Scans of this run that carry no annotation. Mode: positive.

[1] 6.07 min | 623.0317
(623.0320;100) | (540.0037;86)
(477.9847;38) | (558.0150;31)
(368.1711;14) | (393.9595;14)
(455.9808;13) | (415.9665;13)
(350.1628;12) | (541.0035;12)
(475.9897;12) | (413.9695;11)
(195.0589;10) | (351.9460;9)

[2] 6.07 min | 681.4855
(681.4865;100) | (195.0596;16)
(519.2567;14) | (184.8573;10)
(325.1961;9) | (407.2271;8)
(365.1244;7) | (184.0415;7)
(678.4935;6) | (134.9678;5)
(128.9129;5) | (257.1020;5)
(268.9795;5)

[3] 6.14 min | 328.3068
(283.2457;100) | (328.3053;17)
(72.0301;16) | (90.0463;15)
(284.2480;14) | (184.8592;12)
(104.9495;3) | (80.9008;3)
(95.0426;3) | (162.9618;2)
(310.2915;2)

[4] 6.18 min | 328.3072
(283.2449;100) | (284.2481;16)
(328.3083;13) | (90.0452;11)
(72.0288;8) | (285.2513;4)
(184.8638;4) | (310.2927;3)

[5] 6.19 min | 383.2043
(301.1947;100) | (195.0589;25)
(302.1987;21) | (184.8588;19)
(134.9653;18) | (104.9490;13)
(162.9979;5)

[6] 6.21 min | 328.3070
(283.2448;100) | (284.2478;24)
(72.0298;17) | (328.3065;16)
(90.0444;16) | (184.8609;8)
(95.0400;5) | (285.2522;3)
(104.9484;3) | (310.2936;3)
(109.0564;2)

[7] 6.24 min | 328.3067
(283.2452;100) | (284.2482;23)
(328.3076;13) | (90.0438;12)
(72.0304;10) | (184.8596;9)
(104.9490;2) | (285.2518;2)

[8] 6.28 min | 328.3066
(283.2447;100) | (72.0298;18)
(284.2487;16) | (184.8582;13)
(328.3052;13) | (90.0448;8)
(285.2512;5) | (95.0405;5)
(104.9495;4) | (109.0577;3)
(310.2939;3) | (137.0207;2)
(326.1710;2) | (73.0299;2)

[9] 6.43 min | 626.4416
(626.4426;100) | (580.4355;83)
(623.0302;49) | (581.4396;38)
(624.0336;10) | (582.4359;9)
(184.8622;8) | (308.1907;7)
(541.0096;6) | (346.7815;6)
(559.0208;6) | (195.0585;6)
(352.1818;5) | (370.1937;5)

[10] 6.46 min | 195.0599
(138.0294;100) | (195.0600;28)
(110.0291;23) | (123.0030;14)
(83.0120;7) | (139.0324;6)
(108.9968;3) | (68.9928;2)

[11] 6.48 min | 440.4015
(340.3087;100) | (283.2459;54)
(440.4038;45) | (184.8583;19)
(300.2746;18) | (341.3117;15)
(284.2463;9) | (134.9640;8)
(160.9848;8) | (123.0766;7)
(162.8748;7) | (102.0489;7)
(104.9507;6) | (195.0583;6)

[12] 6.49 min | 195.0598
(138.0294;100) | (195.0595;26)
(110.0289;22) | (123.0027;14)
(83.0119;6) | (139.0331;6)
(108.9971;3)

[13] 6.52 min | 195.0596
(138.0292;100) | (195.0597;30)
(110.0291;23) | (123.0033;14)
(139.0314;7) | (83.0118;6)
(108.9969;5)

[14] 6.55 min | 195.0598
(138.0295;100) | (195.0601;29)
(110.0291;24) | (123.0029;16)
(139.0319;7) | (83.0115;7)
(108.9969;4)

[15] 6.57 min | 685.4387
(685.4380;100) | (519.2589;6)
(683.4998;2) | (493.3728;2)
(123.0039;2) | (520.2607;2)
(275.1407;2) | (683.3717;2)
(521.2595;1) | (683.1779;1)

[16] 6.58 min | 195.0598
(138.0295;100) | (195.0596;28)
(110.0290;22) | (123.0031;14)
(139.0323;6) | (83.0122;6)
(108.9970;4)

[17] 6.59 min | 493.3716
(493.3719;100) | (195.0616;15)
(160.0428;13) | (184.8593;12)
(329.2342;12) | (196.0642;6)
(491.1997;6) | (160.9832;6)
(134.9642;4)

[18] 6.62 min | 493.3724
(493.3734;100) | (184.8590;34)
(195.0608;15) | (329.2396;7)
(491.2523;6) | (281.1243;6)
(293.0894;6)

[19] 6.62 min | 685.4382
(685.4383;100) | (184.8584;7)
(519.2599;6) | (195.0556;5)
(682.4911;3) | (682.4312;3)
(520.2646;3) | (601.2656;2)

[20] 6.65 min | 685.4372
(685.4388;100) | (519.2565;8)
(184.8628;5) | (92.1237;4)
(341.1946;2) | (299.1130;2)
(607.3954;2)

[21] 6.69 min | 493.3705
(493.3705;100) | (361.1824;17)
(184.8607;17) | (266.8736;12)
(100.0684;10) | (413.2623;10)
(363.1602;8) | (329.2304;7)
(160.9882;6) | (490.2784;6)
(104.9477;6) | (195.0528;6)
(307.1366;6)

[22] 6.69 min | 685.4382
(685.4383;100) | (519.2555;6)
(607.4095;6) | (622.4252;5)
(184.8590;5) | (195.0593;5)
(341.1829;3) | (520.2599;3)
(600.4265;2) | (185.8588;2)

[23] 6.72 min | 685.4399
(685.4365;100) | (622.4169;7)
(519.2550;6) | (600.4325;6)
(195.0609;4) | (608.4021;3)
(683.4867;3) | (607.3884;3)
(520.2578;2) | (421.1317;2)
(293.1457;2)

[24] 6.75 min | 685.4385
(685.4401;100) | (519.2579;7)
(184.8601;7) | (600.4325;3)
(195.0588;3) | (623.4260;2)
(104.9506;2) | (553.3263;2)

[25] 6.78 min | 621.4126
(621.4119;100) | (540.0021;12)
(477.9882;7) | (558.0148;6)
(184.8608;5) | (415.9674;4)
(393.9585;3) | (455.9790;3)
(475.9933;3) | (619.4080;2)
(478.9933;2) | (413.9665;2)
(346.7742;2) | (291.9202;2)

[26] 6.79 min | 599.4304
(293.1352;100) | (311.1480;58)
(519.2596;56) | (265.1406;40)
(265.1008;37) | (294.1393;29)
(161.0257;22) | (237.1044;14)
(599.4385;14) | (520.2564;12)
(147.0078;12) | (145.0664;12)
(266.1019;12) | (223.0865;11)

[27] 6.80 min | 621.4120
(621.4127;100) | (540.0013;10)
(477.9818;5) | (558.0120;4)
(619.4343;2) | (184.8610;2)
(475.9877;2) | (284.7958;2)
(393.9610;2) | (331.9391;2)
(351.9481;1) | (455.9878;1)
(494.0046;1) | (160.9827;1)

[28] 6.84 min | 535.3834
(535.3835;100) | (195.0626;9)
(184.8596;6) | (226.8553;4)
(186.9667;3) | (495.2895;3)
(165.0412;3) | (533.4448;3)
(532.3301;3) | (282.2661;3)
(251.1079;2)

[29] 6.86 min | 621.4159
(621.4111;100) | (540.0021;58)
(477.9810;30) | (558.0112;20)
(619.4379;20) | (184.8586;14)
(475.9926;14) | (195.0609;13)
(339.1779;13) | (293.1359;12)
(455.9745;11) | (413.9590;9)
(521.4075;8) | (284.8008;7)

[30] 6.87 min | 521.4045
(521.4053;100) | (519.2578;21)
(184.8600;4) | (186.9669;1)
(438.1898;1) | (104.9475;1)
(184.9521;1)

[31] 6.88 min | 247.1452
(124.0474;100) | (184.8604;28)
(148.0518;13) | (107.0173;11)
(165.0827;6) | (245.1044;5)

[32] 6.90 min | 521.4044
(521.4051;100) | (519.2570;10)
(184.8584;1)

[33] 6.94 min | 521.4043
(521.4042;100) | (519.2590;57)
(184.8594;4) | (160.9866;3)
(519.3596;2) | (237.0056;2)
(176.9811;2) | (266.8816;1)

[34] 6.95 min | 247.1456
(124.0478;100) | (148.0509;25)
(165.0808;11) | (184.8604;11)
(107.9217;10) | (125.0502;6)
(83.0124;5) | (203.0681;4)
(189.0815;4)

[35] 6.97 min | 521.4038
(521.4034;100) | (519.2575;100)
(184.8587;9) | (357.2602;7)
(519.3661;3) | (185.8572;3)
(518.3759;3) | (122.9999;2)
(134.9623;2) | (110.0186;2)

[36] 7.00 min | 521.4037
(519.2557;100) | (521.4047;57)
(184.8596;15) | (195.0519;4)
(135.0429;3) | (346.7782;3)
(237.0096;2) | (309.1124;2)
(104.9458;2) | (235.1111;2)

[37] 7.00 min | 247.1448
(124.0470;100) | (148.0521;27)
(184.8618;11) | (107.9227;9)
(107.0175;9) | (104.9501;7)
(165.0796;7) | (125.0474;5)

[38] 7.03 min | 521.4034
(521.4011;100) | (519.2569;92)
(184.8597;9) | (519.3689;5)
(195.0683;4) | (134.9644;3)
(200.8342;3) | (100.0684;3)
(241.0950;2) | (181.0633;2)
(160.9854;2)

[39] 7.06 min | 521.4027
(519.2549;100) | (521.4038;71)
(184.8573;17) | (186.9648;5)
(296.8791;4) | (134.9647;4)
(104.9497;4) | (237.0066;4)
(209.0511;3) | (291.1117;3)
(160.9822;3)

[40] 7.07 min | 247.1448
(124.0474;100) | (184.8577;19)
(148.0527;18) | (107.0180;11)
(104.9490;9) | (107.9232;6)
(149.0559;6) | (165.0790;4)

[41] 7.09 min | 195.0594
(138.0291;100) | (195.0592;27)
(110.0288;21) | (123.0029;13)
(139.0313;6) | (83.0119;5)
(108.9971;3)

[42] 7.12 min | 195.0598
(138.0292;100) | (195.0598;27)
(110.0290;23) | (123.0039;14)
(139.0317;6) | (83.0118;5)
(108.9973;2) | (111.0145;2)
(68.9923;2)

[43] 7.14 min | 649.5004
(649.4990;100) | (393.2453;20)
(337.0961;16) | (647.4903;15)
(184.8587;14) | (609.2825;13)
(647.4402;9) | (337.2224;6)
(237.0111;6) | (266.8807;5)
(380.1362;5) | (86.0488;5)
(146.8760;5) | (399.0550;5)

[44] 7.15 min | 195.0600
(138.0296;100) | (195.0601;26)
(110.0291;23) | (123.0032;16)
(83.0129;9) | (139.0333;7)
(108.9974;4)

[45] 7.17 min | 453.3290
(453.3278;100) | (188.0152;14)
(184.8603;8) | (451.3083;8)
(120.9478;8) | (186.9664;7)
(107.9245;6) | (451.2271;5)
(195.0641;5) | (393.2118;4)
(104.9503;4) | (205.0551;4)
(237.0121;4) | (200.8338;4)

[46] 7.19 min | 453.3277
(453.3283;100) | (188.0160;16)
(184.8600;9) | (104.9468;7)
(189.0187;6) | (209.0466;3)
(193.0555;2) | (175.0024;2)
(190.9996;2) | (120.9442;2)
(186.9639;2) | (101.0156;2)
(187.0075;2) | (122.9998;2)

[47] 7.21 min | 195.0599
(138.0292;100) | (195.0600;27)
(110.0290;21) | (123.0029;16)
(83.0116;8) | (108.9965;6)
(139.0333;5) | (68.9926;3)

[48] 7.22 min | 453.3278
(453.3271;100) | (188.0156;13)
(104.9491;7) | (184.8583;5)
(160.9849;2) | (189.0179;2)
(181.0541;1) | (187.0051;1)
(451.2833;1) | (451.2316;1)
(186.8626;1) | (209.0162;1)
(196.9638;1) | (175.0038;1)

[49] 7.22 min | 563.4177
(563.4163;100) | (560.5206;22)
(282.2608;21) | (310.2953;19)
(184.8606;11) | (299.2892;7)
(309.3130;5) | (561.5168;4)
(311.3030;4) | (134.9659;4)
(327.3228;4) | (160.9874;4)
(218.9969;3) | (281.2721;3)

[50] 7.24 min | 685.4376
(685.4380;100) | (519.2579;3)
(184.8591;2) | (100.0681;2)
(160.9837;1) | (520.2618;1)
(156.9551;1) | (549.4326;1)
(369.1718;1) | (352.1048;1)
(553.3248;1) | (120.9489;1)
(172.9323;1) | (200.8328;1)

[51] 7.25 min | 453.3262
(453.3265;100) | (184.8612;21)
(188.0149;17) | (104.9470;12)
(160.9873;8) | (451.2097;5)
(121.9474;4) | (297.1043;4)
(451.3029;4) | (186.9687;4)
(290.0821;4) | (307.0143;4)

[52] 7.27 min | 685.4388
(685.4373;100) | (549.4327;4)
(519.2606;4) | (160.9852;2)
(160.0025;1) | (184.8604;1)
(520.2698;1) | (429.3291;1)
(550.4422;1) | (597.4490;1)
(683.4333;1) | (104.9498;1)
(268.9840;1) | (134.9644;1)

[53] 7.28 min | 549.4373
(549.4373;100) | (184.8586;9)
(156.9536;4) | (186.9658;3)
(134.9637;2) | (346.7773;2)
(104.9493;2) | (547.3813;2)
(100.0679;2) | (120.9458;1)

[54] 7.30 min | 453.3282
(453.3277;100) | (188.0152;22)
(184.8582;15) | (104.9471;11)
(186.9682;10) | (134.9656;7)
(176.0320;6) | (176.9853;4)
(189.0182;4)

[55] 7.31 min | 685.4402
(685.4401;100) | (519.2624;3)
(549.4412;2) | (520.2689;1)
(184.8618;1) | (683.3936;1)
(100.0677;1) | (683.4362;1)
(341.1945;1) | (429.3293;1)
(683.5085;1) | (268.9826;1)
(266.8686;1) | (98.0525;1)

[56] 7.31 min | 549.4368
(549.4393;100) | (184.8604;27)
(186.9689;9) | (346.7752;6)
(547.4134;6) | (104.9498;5)
(209.0535;4) | (218.0560;4)
(464.9934;4)

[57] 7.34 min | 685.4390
(685.4382;100) | (519.2553;1)
(184.8590;1) | (160.9855;1)
(104.9480;1) | (683.4479;1)
(98.0527;1) | (266.8710;1)

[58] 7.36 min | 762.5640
(100.0673;100) | (98.0523;25)
(685.4364;23) | (101.0701;8)
(597.4456;6) | (759.4999;5)
(519.2964;4) | (577.4308;4)
(623.4546;3) | (429.3295;3)
(598.4512;3) | (184.0415;3)
(99.0543;3) | (104.9517;3)

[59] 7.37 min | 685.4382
(685.4378;100) | (519.2573;5)
(520.2657;1) | (100.0677;1)
(600.4095;1)

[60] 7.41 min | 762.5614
(100.0672;100) | (98.0513;29)
(685.4342;19) | (101.0702;10)
(519.2564;7) | (760.5540;5)
(597.4539;5) | (184.0462;5)
(759.4124;4) | (102.0850;4)
(176.9833;4) | (104.9474;4)
(598.4479;3) | (686.4329;3)

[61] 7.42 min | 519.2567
(519.2578;100) | (184.8607;6)
(517.3670;5) | (104.9473;3)
(175.0010;3) | (517.2813;2)
(123.0016;2) | (186.9610;2)
(137.0214;2)

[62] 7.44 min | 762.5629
(100.0683;100) | (98.0517;30)
(101.0717;21) | (685.4435;14)
(519.2534;6) | (759.6101;4)
(253.0779;4) | (760.5045;3)
(341.1913;3) | (383.2312;3)
(760.4221;3) | (184.0420;3)
(760.5960;3)

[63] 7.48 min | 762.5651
(100.0672;100) | (98.0516;39)
(101.0713;13) | (685.4445;7)
(104.9474;6) | (184.0435;6)
(102.0830;5) | (195.0532;4)
(759.6214;3) | (134.9674;3)
(677.5530;3) | (759.4970;3)
(686.4413;3) | (551.3168;3)

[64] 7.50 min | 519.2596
(519.2609;100) | (104.9482;7)
(517.3583;5) | (184.8650;5)
(134.9608;4) | (186.9689;4)
(176.0351;3) | (323.1375;3)

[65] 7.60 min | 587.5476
(587.5475;100) | (134.9663;1)
(184.8618;1) | (160.9861;1)
(186.9627;1) | (259.0009;1)
(585.5345;1) | (579.9108;1)
(331.9123;1) | (233.0940;1)
(585.4390;1) | (585.3704;1)
(160.0021;1) | (181.0525;1)

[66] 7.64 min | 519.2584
(519.2584;100) | (184.8639;5)
(517.4613;5) | (160.9805;5)
(104.9494;4) | (517.3683;4)
(162.9631;4) | (123.0014;3)
(156.9532;3) | (176.0343;3)
(268.9771;3) | (437.1956;2)
(163.0060;2)

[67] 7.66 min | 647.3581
(647.3617;100) | (337.0886;5)
(100.0671;4) | (148.9868;3)
(585.5214;3) | (645.5155;3)
(132.9465;3) | (160.0006;3)
(165.0181;2) | (644.4509;2)
(645.4600;2) | (334.0733;2)
(645.4075;2) | (381.1773;2)

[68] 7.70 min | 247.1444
(124.0481;100) | (148.0522;23)
(165.0824;13) | (95.0032;10)
(162.9642;9) | (149.0552;8)
(189.0836;7) | (206.1149;6)
(125.0473;6) | (104.9492;6)
(107.0191;5)

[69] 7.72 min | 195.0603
(138.0300;100) | (195.0615;34)
(110.0290;25) | (123.0027;13)
(139.0300;10) | (83.0119;7)
(108.9994;4) | (107.0338;3)
(124.0092;3) | (68.9925;2)

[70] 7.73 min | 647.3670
(647.3668;100) | (608.4303;2)
(645.5330;2) | (134.9668;2)
(645.4633;1) | (104.9492;1)
(271.9497;1) | (645.5792;1)
(233.0570;1) | (221.0904;1)
(218.9983;1) | (609.4310;1)

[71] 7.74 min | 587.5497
(587.5485;100) | (565.9067;4)
(474.3127;3) | (175.0073;2)
(355.9145;2) | (585.2991;2)
(584.5195;2) | (585.5512;2)
(134.9638;2) | (181.0525;2)
(251.1036;2)

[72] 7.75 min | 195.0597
(138.0285;100) | (195.0584;28)
(110.0287;22) | (123.0043;11)
(108.9976;7) | (83.0116;7)
(107.0308;7) | (139.0310;5)
(111.0298;2)

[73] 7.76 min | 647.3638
(647.3637;100) | (608.4152;11)
(645.4988;7) | (609.4160;5)
(644.4635;4) | (337.0897;4)
(285.1133;3) | (120.9502;3)

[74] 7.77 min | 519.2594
(519.2587;100) | (517.3616;9)
(517.3097;8) | (221.0902;6)
(445.2081;5) | (251.1020;5)
(186.9665;5)

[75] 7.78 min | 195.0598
(138.0302;100) | (110.0290;28)
(195.0598;27) | (123.0026;14)
(83.0122;11) | (139.0313;7)
(108.9992;6) | (107.0312;4)
(100.0691;3) | (120.0383;3)
(176.0771;2)

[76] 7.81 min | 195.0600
(138.0300;100) | (195.0590;33)
(123.0027;27) | (110.0287;23)
(83.0118;6) | (139.0330;5)
(108.9966;4) | (111.0128;3)
(181.0456;3)

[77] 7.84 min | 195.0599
(138.0297;100) | (110.0303;24)
(195.0588;24) | (123.0025;11)
(139.0315;10) | (83.0122;10)
(108.0336;4) | (136.0419;4)
(68.9909;3) | (108.9993;3)
(96.9941;3) | (135.0510;3)

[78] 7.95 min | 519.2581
(519.2573;100) | (517.3644;6)
(237.0895;6) | (134.9657;6)
(160.9858;5) | (237.0126;5)
(517.3040;4) | (137.0195;4)
(162.0153;3) | (197.0466;3)

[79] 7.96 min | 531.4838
(531.4828;100) | (186.9668;13)
(120.9454;13) | (123.0007;9)
(197.0487;6) | (104.9471;6)
(529.3686;6) | (132.9522;6)
(134.9660;5)

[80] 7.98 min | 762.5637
(100.0680;100) | (98.0514;28)
(685.4401;14) | (101.0709;7)
(519.2594;4) | (686.4486;3)
(99.0562;3) | (102.0852;3)
(104.9507;3) | (497.2760;2)
(759.4177;2) | (97.0313;2)
(156.9573;2) | (162.9677;2)

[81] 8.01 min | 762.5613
(100.0678;100) | (98.0518;20)
(685.4365;13) | (101.0716;6)
(160.9872;5) | (102.0839;4)
(519.2612;4) | (686.4382;3)
(96.0025;2)

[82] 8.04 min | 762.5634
(100.0679;100) | (98.0516;23)
(685.4388;16) | (497.2784;4)
(101.0706;4) | (104.9495;2)
(160.9858;2) | (686.4216;2)
(495.2574;2)

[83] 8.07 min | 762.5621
(100.0674;100) | (98.0521;29)
(685.4415;11) | (101.0727;8)
(95.9991;6) | (686.4410;5)
(102.0830;3) | (186.9668;3)
(519.2695;2) | (760.4775;2)
(99.0569;2) | (497.2724;2)
(132.9455;2)

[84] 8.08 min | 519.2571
(519.2569;100) | (186.9640;7)
(104.9473;7) | (160.9870;7)
(175.0043;4) | (120.9480;4)
(184.8597;4) | (517.3713;4)
(517.2772;4) | (123.0025;4)
(156.9547;3) | (237.0123;3)
(284.7984;3) | (176.0359;3)

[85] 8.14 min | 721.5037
(685.4369;100) | (639.4952;38)
(686.4387;16) | (640.4988;12)
(325.1937;5) | (641.4971;4)
(104.9471;2)

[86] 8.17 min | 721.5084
(685.4429;100) | (686.4447;16)
(639.4996;10) | (640.5029;6)

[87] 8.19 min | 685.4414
(685.4417;100)

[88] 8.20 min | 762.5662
(100.0679;100) | (98.0521;24)
(685.4428;21) | (101.0721;7)
(686.4453;4) | (102.0842;3)
(99.0556;2)

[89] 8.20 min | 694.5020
(551.3288;100) | (607.3940;96)
(663.4594;83) | (495.2646;80)
(608.3978;42) | (552.3333;35)
(664.4643;33) | (496.2678;23)
(439.1979;12) | (609.4009;10)
(553.3394;9) | (665.4596;7)
(497.2730;3) | (440.2058;3)

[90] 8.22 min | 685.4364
(685.4366;100)

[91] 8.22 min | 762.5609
(100.0674;100) | (98.0513;30)
(685.4358;16) | (101.0716;7)
(686.4383;4) | (102.0821;2)

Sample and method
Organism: Paenibacillus peoriae
Mass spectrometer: impact HD
Time: day 0
Extract: 50% methanol in water
Material: ground coffee culture extract
Project: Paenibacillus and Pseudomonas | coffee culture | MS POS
